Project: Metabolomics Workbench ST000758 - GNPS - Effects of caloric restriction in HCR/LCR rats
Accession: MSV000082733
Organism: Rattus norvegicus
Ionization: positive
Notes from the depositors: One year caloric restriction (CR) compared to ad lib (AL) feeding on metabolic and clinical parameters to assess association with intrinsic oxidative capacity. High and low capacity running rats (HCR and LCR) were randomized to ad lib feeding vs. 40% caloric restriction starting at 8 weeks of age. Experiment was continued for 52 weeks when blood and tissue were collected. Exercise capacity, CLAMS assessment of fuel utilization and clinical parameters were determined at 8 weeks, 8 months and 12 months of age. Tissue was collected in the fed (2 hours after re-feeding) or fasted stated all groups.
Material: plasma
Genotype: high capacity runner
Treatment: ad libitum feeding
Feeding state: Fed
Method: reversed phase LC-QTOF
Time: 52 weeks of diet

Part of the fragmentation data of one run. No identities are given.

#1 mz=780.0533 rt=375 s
184.0740: 485; 185.0767: 66; 758.5690: 742; 759.5711: 999; 760.5750: 447

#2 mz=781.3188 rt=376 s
146.9811: 63; 184.0735: 999; 185.0760: 104; 186.0782: 52; 575.5010: 58; 576.5098: 97; 579.5401: 46; 597.4818: 151; 598.4864: 312; 621.4850: 91; 721.4572: 50; 721.4858: 89; 722.4833: 474; 745.4775: 104; 758.5665: 565; 759.5684: 490; 760.5737: 589; 761.5748: 452; 762.5856: 176

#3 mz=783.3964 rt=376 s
125.0007: 76; 184.0739: 999; 185.0767: 384; 781.0585: 178

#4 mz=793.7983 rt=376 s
184.0731: 999; 185.0763: 154; 526.3248: 49; 621.4812: 80; 745.4791: 103; 758.5616: 245; 759.5739: 502; 760.5743: 496; 761.5732: 218; 782.5678: 470; 783.5629: 156; 783.5957: 59; 784.5778: 170; 785.5780: 121; 786.5622: 50

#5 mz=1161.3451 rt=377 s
184.0726: 91; 758.5671: 548; 759.5708: 77; 780.5474: 46; 782.5675: 999; 783.5714: 113; 1161.3379: 109

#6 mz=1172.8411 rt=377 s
184.0729: 76; 758.5676: 309; 759.5714: 101; 780.5480: 131; 781.5544: 72; 782.5643: 999; 783.5709: 97; 804.5530: 175; 805.5538: 111; 806.5623: 54; 808.5804: 42; 1172.8359: 297

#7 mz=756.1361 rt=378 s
124.9998: 60; 145.1027: 48; 184.0729: 999; 185.0736: 72; 333.2071: 49; 334.2075: 97; 367.3489: 102; 368.3413: 89; 369.3518: 473; 370.3572: 390; 383.3254: 78; 720.5460: 72; 720.5745: 107

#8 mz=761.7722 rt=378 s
184.0733: 999; 185.0760: 464; 186.0773: 349; 187.0796: 49; 759.1296: 67

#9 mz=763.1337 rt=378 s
124.9989: 74; 184.0723: 999; 185.0773: 404; 186.0771: 547; 187.0818: 188; 188.0846: 55; 369.3463: 43; 748.5988: 51; 758.5662: 46; 759.5571: 72; 759.6071: 46; 760.5415: 62; 760.5868: 72; 761.5684: 128

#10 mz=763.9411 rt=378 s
184.0726: 239; 185.0748: 122; 186.0769: 110; 187.0781: 48; 579.5337: 999; 746.5574: 53

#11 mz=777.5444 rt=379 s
184.0720: 19; 369.3553: 11; 370.3668: 5; 419.2538: 7; 443.2568: 7; 478.2599: 6; 478.3285: 103; 479.3302: 7; 490.2969: 7; 502.2610: 6; 502.3275: 133; 503.3360: 7; 575.5018: 58; 579.5268: 7; 637.4235: 16; 640.2820: 6; 649.4255: 48; 664.2727: 19; 737.4413: 13; 742.5620: 8; 758.5745: 35; 759.5695: 31; 760.5726: 37; 761.5895: 19; 775.0449: 9; 777.5425: 999

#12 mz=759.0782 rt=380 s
124.9995: 75; 184.0728: 999; 185.0754: 95
